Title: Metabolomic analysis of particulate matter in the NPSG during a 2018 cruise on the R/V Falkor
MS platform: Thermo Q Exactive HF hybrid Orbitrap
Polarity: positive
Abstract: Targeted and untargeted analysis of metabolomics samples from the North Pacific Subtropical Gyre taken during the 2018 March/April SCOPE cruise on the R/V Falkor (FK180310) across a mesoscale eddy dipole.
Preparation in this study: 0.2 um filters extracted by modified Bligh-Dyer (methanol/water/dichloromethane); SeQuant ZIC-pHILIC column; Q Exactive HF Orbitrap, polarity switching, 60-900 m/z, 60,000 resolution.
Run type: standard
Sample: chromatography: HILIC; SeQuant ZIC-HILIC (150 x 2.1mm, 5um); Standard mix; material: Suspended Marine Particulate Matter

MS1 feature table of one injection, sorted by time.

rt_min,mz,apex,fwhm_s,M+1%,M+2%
4.70,271.190,5.2e4,50,-,-
4.70,325.164,4.5e4,8,-,-
4.72,313.996,6.7e4,67,-,-
4.72,424.254,6.0e4,57,-,-
4.72,106.066,5.5e4,41,-,-
4.72,162.984,5.0e4,23,-,-
4.72,137.071,4.8e4,8,-,-
4.72,96.045,4.5e4,12,-,-
4.72,163.033,4.3e4,11,-,-
4.73,244.191,6.1e4,96,-,-
4.73,221.154,6.1e4,13,-,-
4.73,122.105,5.7e4,4,-,-
4.73,164.107,5.5e4,49,-,-
4.73,236.149,5.4e4,20,-,-
4.73,198.113,4.9e4,11,-,-
4.73,105.954,4.8e4,21,-,-
4.73,231.159,4.0e4,11,-,-
4.75,315.301,5.2e4,12,-,-
4.75,404.228,5.1e4,5,-,-
4.75,123.007,5.0e4,12,-,-
4.75,153.102,4.8e4,28,-,-
4.75,244.935,4.7e4,8,-,-
4.75,101.026,4.5e4,15,-,-
4.75,228.232,4.4e4,11,-,-
4.76,357.098,6.3e4,65,-,-
4.76,103.051,6.2e4,8,-,-
4.76,150.027,5.0e4,26,-,-
4.76,128.107,4.9e4,22,-,-
4.76,140.079,4.8e4,11,-,-
4.76,197.009,4.8e4,20,-,-
4.78,84.064,9.1e4,306,-,-
4.78,142.054,6.0e4,29,-,-
4.78,352.233,5.3e4,31,-,-
4.78,101.079,4.9e4,30,-,-
4.79,147.984,6.4e4,92,-,-
4.79,299.185,5.7e4,23,-,-
4.79,304.212,5.6e4,36,-,-
4.79,341.158,5.4e4,7,-,-
4.79,193.134,4.7e4,24,-,-
4.81,378.249,4.9e4,9,-,-
